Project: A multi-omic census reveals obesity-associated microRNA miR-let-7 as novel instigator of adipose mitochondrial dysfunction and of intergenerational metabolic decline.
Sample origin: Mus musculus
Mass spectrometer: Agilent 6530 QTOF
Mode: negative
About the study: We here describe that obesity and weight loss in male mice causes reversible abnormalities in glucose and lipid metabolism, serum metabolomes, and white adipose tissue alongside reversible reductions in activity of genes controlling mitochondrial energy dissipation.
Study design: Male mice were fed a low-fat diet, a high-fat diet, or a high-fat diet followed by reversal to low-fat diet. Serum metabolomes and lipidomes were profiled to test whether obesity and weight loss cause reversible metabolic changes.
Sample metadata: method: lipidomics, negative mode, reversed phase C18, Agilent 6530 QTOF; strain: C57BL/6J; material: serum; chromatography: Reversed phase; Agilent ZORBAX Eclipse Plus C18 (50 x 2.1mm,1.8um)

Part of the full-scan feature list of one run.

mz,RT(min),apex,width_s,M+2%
200.054,4.82,1.1e3,5,-
180.971,4.82,1.1e3,7,-
625.479,4.82,1.1e3,6,-
423.134,4.82,2.7e3,7,-
538.996,4.82,2.6e3,8,-
359.185,4.82,2.6e3,8,-
297.081,4.82,2.6e3,6,-
160.058,4.82,2.6e3,7,-
374.991,4.82,2.5e3,16,-
456.993,4.82,2.5e3,7,-
139.004,4.82,2.5e3,7,-
627.015,4.82,2.4e3,9,-
787.592,4.82,2.3e3,6,-
335.217,4.82,2.3e3,15,-
441.250,4.82,2.2e3,7,-
297.150,4.82,2.1e3,5,-
620.998,4.82,2.0e3,8,-
365.031,4.82,2.0e3,9,-
212.089,4.82,1.8e3,5,-
203.027,4.82,1.8e3,27,-
529.293,4.82,1.7e3,6,-
633.032,4.82,1.5e3,7,-
377.097,4.82,1.5e3,8,-
455.012,4.82,1.4e3,9,-
435.186,4.82,1.4e3,5,-
746.571,4.82,1.4e3,6,-
285.011,4.82,1.3e3,4,-
146.978,4.82,1.3e3,3,-
493.371,4.82,1.3e3,5,-
280.978,4.82,1.2e3,7,-
110.975,4.82,1.2e3,3,-
740.521,4.82,1.1e3,3,-
703.001,4.82,1.1e3,11,-
240.974,4.82,1.1e3,4,-
403.002,4.82,1.1e3,21,-
501.373,4.83,2.9e3,5,84
557.454,4.83,2.8e3,22,-
387.218,4.83,2.8e3,6,-
763.587,4.83,2.4e3,4,-
209.002,4.83,2.2e3,21,-
300.008,4.83,2.2e3,9,-
855.537,4.83,2.1e3,5,-
197.960,4.83,2.0e3,16,-
161.044,4.83,1.8e3,9,-
417.035,4.83,1.7e3,6,-
186.038,4.83,1.7e3,6,-
280.101,4.83,1.5e3,9,-
169.012,4.83,1.4e3,6,-
449.000,4.83,1.3e3,8,-
709.022,4.83,1.3e3,4,-
329.015,4.83,1.2e3,7,-
198.071,4.83,1.1e3,4,-
521.380,4.83,1.1e3,13,-
150.997,4.84,2.8e3,12,-
363.248,4.84,2.3e3,56,-
347.149,4.84,2.1e3,7,-
176.054,4.84,2.0e3,6,-
198.024,4.84,1.9e3,4,-
135.028,4.84,1.9e3,7,-
382.130,4.84,1.5e3,6,-
407.308,4.84,1.3e3,7,-
185.039,4.84,1.3e3,6,-
709.017,4.84,1.3e3,8,-
778.529,4.84,1.2e3,3,-
583.379,4.84,1.2e3,4,-
113.987,4.85,2.3e3,11,-
269.087,4.85,2.1e3,23,-
884.562,4.85,2.0e3,7,-
365.264,4.85,1.8e3,5,-
197.045,4.85,1.7e3,3,-
269.127,4.85,1.5e3,3,-
134.044,4.85,1.4e3,14,-
529.455,4.85,1.2e3,8,-
104.033,4.85,1.1e3,5,-
363.324,4.86,1.5e3,3,-
770.543,4.86,1.3e3,9,-
195.991,4.86,1.3e3,8,-
391.180,4.86,1.2e3,3,-
490.279,4.86,1.1e3,15,-
1051.570,4.86,1.1e3,8,-
797.540,4.87,1.9e3,4,-
202.030,4.87,1.5e3,21,-
342.111,4.87,1.5e3,2,-
288.008,4.87,1.3e3,3,-
795.531,4.87,1.1e3,4,-
447.201,4.87,1.5e3,18,-
337.299,4.87,1.2e3,8,-
589.368,4.87,1.1e3,10,-
794.523,4.88,1.3e3,5,-
417.322,4.88,1.2e3,7,-
475.208,4.89,1.9e3,26,-
1002.567,4.89,1.5e3,14,-
467.302,4.89,1.1e3,3,-
139.000,4.89,1.1e3,3,-
389.288,4.90,2.3e3,73,-
217.117,4.90,2.1e3,4,-
850.560,4.90,1.8e3,10,-
1060.568,4.90,1.2e3,16,-
241.214,4.91,2.3e3,36,-
978.568,4.91,2.2e3,16,-
365.260,4.91,1.4e3,10,-
253.138,4.91,1.2e3,12,-
579.406,4.92,1.3e3,13,-
1030.553,4.92,1.1e3,2,-
954.566,4.92,2.8e3,9,-
352.211,4.92,2.1e3,27,-
875.560,4.92,1.6e3,21,-
1036.565,4.92,1.4e3,7,-
575.431,4.92,1.4e3,11,-
223.179,4.92,1.1e3,5,-
575.425,4.93,1.8e3,7,-
826.559,4.94,3.1e3,8,-
843.581,4.94,2.3e3,8,-
817.558,4.94,1.6e3,15,-
1086.583,4.94,1.4e3,10,-
1004.580,4.96,2.7e3,10,28
171.093,4.96,2.2e3,3,-
292.026,4.96,1.7e3,3,-
351.323,4.96,1.6e3,7,-
285.180,4.96,1.5e3,5,-
998.563,4.96,1.4e3,8,-
717.561,4.96,1.3e3,6,-
761.561,4.97,2.4e3,5,-
285.178,4.97,1.8e3,12,-
780.557,4.97,1.3e3,9,-
1080.568,4.97,1.1e3,8,-
225.006,4.98,2.1e3,8,-
895.567,4.98,1.5e3,7,-
994.580,4.98,1.5e3,7,-
641.513,4.98,1.1e3,7,-
221.008,4.99,1.1e3,6,-
305.210,5.01,2.5e3,4,-
1028.581,5.01,2.5e3,7,-
871.567,5.01,1.7e3,7,-
970.575,5.02,2.6e3,8,-
197.047,5.02,2.2e3,28,-
309.176,5.02,1.5e3,2,-
426.363,5.02,1.3e3,25,-
1110.583,5.02,1.3e3,7,-
1022.565,5.02,1.1e3,7,-
233.029,5.02,1.2e3,11,-
195.084,5.03,1.5e3,6,-
219.000,5.04,1.6e3,4,-
778.557,5.04,1.5e3,7,-
570.506,5.05,2.8e3,8,-
538.480,5.05,2.3e3,6,-
311.164,5.05,1.1e3,7,-
353.203,5.06,1.7e3,12,-
225.002,5.06,2.1e3,5,-
431.179,5.06,1.1e3,7,-
852.570,5.07,2.1e3,11,36
1138.571,5.07,1.4e3,4,-
300.007,5.08,2.0e3,19,-
439.375,5.08,1.8e3,19,-
579.405,5.08,1.3e3,3,-
1062.585,5.09,2.7e3,4,-
1144.585,5.09,1.4e3,3,-
254.217,5.09,1.2e3,29,-
359.181,5.09,1.1e3,5,-
1056.567,5.10,2.0e3,4,32
568.491,5.10,1.6e3,7,-
269.128,5.10,1.2e3,8,-
157.080,5.10,1.1e3,6,-
718.481,5.11,2.3e3,8,-
794.532,5.11,2.0e3,8,-
1656.141,5.11,2.1e3,6,55
297.082,5.11,1.9e3,7,-
694.480,5.11,1.7e3,5,-
283.027,5.12,1.6e3,8,-
212.095,5.12,1.5e3,12,-
760.489,5.13,2.8e3,6,-
688.490,5.13,2.4e3,7,-
240.972,5.13,1.3e3,4,-
447.201,5.13,1.1e3,7,-
156.024,5.14,1.3e3,5,-
294.177,5.15,1.7e3,109,-
811.510,5.15,1.5e3,4,-
221.007,5.15,1.1e3,4,-
901.586,5.16,2.6e3,14,-
720.494,5.16,2.6e3,6,-
886.566,5.16,2.4e3,6,-
830.569,5.16,1.5e3,9,-
821.564,5.16,1.2e3,5,-
104.032,5.16,1.2e3,19,-
810.510,5.16,2.9e3,6,24
449.147,5.16,1.4e3,23,-
832.572,5.16,1.4e3,8,-
1480.891,5.18,1.3e3,8,-
878.589,5.18,1.2e3,9,55
862.582,5.18,1.1e3,7,-
868.581,5.20,2.8e3,7,-
791.548,5.21,2.4e3,11,-
778.540,5.21,2.1e3,9,-
236.969,5.21,1.9e3,10,-
1646.139,5.22,2.8e3,5,68
918.549,5.22,2.7e3,7,27
850.560,5.22,2.4e3,8,-
353.208,5.22,1.2e3,5,-
213.081,5.22,1.1e3,3,-
421.326,5.23,2.9e3,9,-
